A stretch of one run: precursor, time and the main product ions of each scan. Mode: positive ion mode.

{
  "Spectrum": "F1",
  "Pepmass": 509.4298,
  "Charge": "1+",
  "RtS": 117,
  "data": [[356.2028, 100], [154.0577, 29], [478.2887, 27]]
}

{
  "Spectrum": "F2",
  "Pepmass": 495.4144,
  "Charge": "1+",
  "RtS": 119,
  "data": [[139.9952, 100], [356.2113, 83], [342.1561, 63], [464.3865, 32], [154.0674, 18], [412.9528, 14], [477.1248, 9], [357.3478, 9], [434.9062, 8], [477.8943, 8], [140.9223, 6], [123.0574, 6], [439.2640, 5], [410.9040, 4]]
}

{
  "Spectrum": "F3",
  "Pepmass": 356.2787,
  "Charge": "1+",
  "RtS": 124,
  "data": [[123.0365, 100], [139.9862, 80], [154.0272, 24], [185.0630, 8], [298.8544, 8], [339.1894, 8], [338.3326, 7], [97.8826, 6], [199.0694, 5], [320.9267, 4]]
}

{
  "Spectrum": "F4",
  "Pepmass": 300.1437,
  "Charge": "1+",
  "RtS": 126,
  "data": [[258.8981, 100], [283.1366, 81], [240.0470, 72], [282.0313, 58], [241.0361, 42], [200.2256, 37], [270.1372, 35], [216.0717, 33], [255.9996, 28], [199.0955, 27], [265.1065, 22], [166.2058, 18], [263.0784, 15], [242.9543, 14]]
}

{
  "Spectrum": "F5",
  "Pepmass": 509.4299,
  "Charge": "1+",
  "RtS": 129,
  "data": [[356.1774, 100], [154.0248, 29], [478.2621, 27], [357.2062, 4]]
}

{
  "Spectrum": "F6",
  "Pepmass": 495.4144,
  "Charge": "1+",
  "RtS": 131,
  "data": [[140.0855, 100], [356.3309, 86], [342.2879, 56], [486.8528, 45], [464.4280, 32], [477.2898, 27], [478.4106, 17], [487.8289, 17], [468.2274, 15], [123.0490, 12], [154.1345, 11], [439.2795, 9], [397.0755, 6], [443.8601, 6]]
}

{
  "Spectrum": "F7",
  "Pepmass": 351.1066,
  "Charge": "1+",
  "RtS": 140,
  "data": [[171.1541, 100], [218.0844, 72], [219.0861, 56], [211.2065, 52], [172.2157, 47], [293.0797, 46], [210.1878, 42], [333.3154, 39], [164.0174, 35], [332.3111, 34], [248.9641, 23], [303.3151, 19], [284.2400, 15], [163.0788, 15]]
}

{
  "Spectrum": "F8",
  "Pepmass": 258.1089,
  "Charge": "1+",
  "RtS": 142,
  "data": [[104.1066, 100], [258.1121, 63], [184.0730, 9], [124.9995, 5]]
}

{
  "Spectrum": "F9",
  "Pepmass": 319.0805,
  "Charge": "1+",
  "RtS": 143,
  "data": [[302.1471, 100], [301.2917, 32], [133.0643, 8], [176.9560, 5], [222.1661, 5], [274.1923, 4]]
}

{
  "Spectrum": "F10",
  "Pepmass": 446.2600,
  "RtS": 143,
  "data": [[429.1863, 100], [437.3169, 33], [411.1695, 16], [428.4423, 5]]
}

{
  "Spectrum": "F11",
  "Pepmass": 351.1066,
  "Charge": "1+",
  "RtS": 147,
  "data": [[171.1194, 100], [172.1221, 30], [192.0952, 30], [193.0994, 25], [163.1164, 22], [115.0934, 13], [143.0880, 12], [210.1270, 11], [285.9674, 10], [183.2139, 9], [101.8972, 8], [104.0306, 8]]
}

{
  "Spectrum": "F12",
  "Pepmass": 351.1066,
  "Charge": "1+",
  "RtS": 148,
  "data": [[218.1032, 100], [210.1752, 70], [171.0934, 70], [333.2375, 64], [211.1156, 53], [172.1868, 42], [332.3191, 40], [133.0049, 33], [304.3318, 28], [219.0699, 27], [305.3354, 24], [192.1705, 22], [308.2442, 20], [319.1611, 17]]
}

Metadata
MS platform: LTQ Velos ETD
Study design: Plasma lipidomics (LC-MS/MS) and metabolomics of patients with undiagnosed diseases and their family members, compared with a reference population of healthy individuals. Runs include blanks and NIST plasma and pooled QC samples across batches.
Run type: pooled QC
Method: LC-MS/MS lipidomics, positive mode
Data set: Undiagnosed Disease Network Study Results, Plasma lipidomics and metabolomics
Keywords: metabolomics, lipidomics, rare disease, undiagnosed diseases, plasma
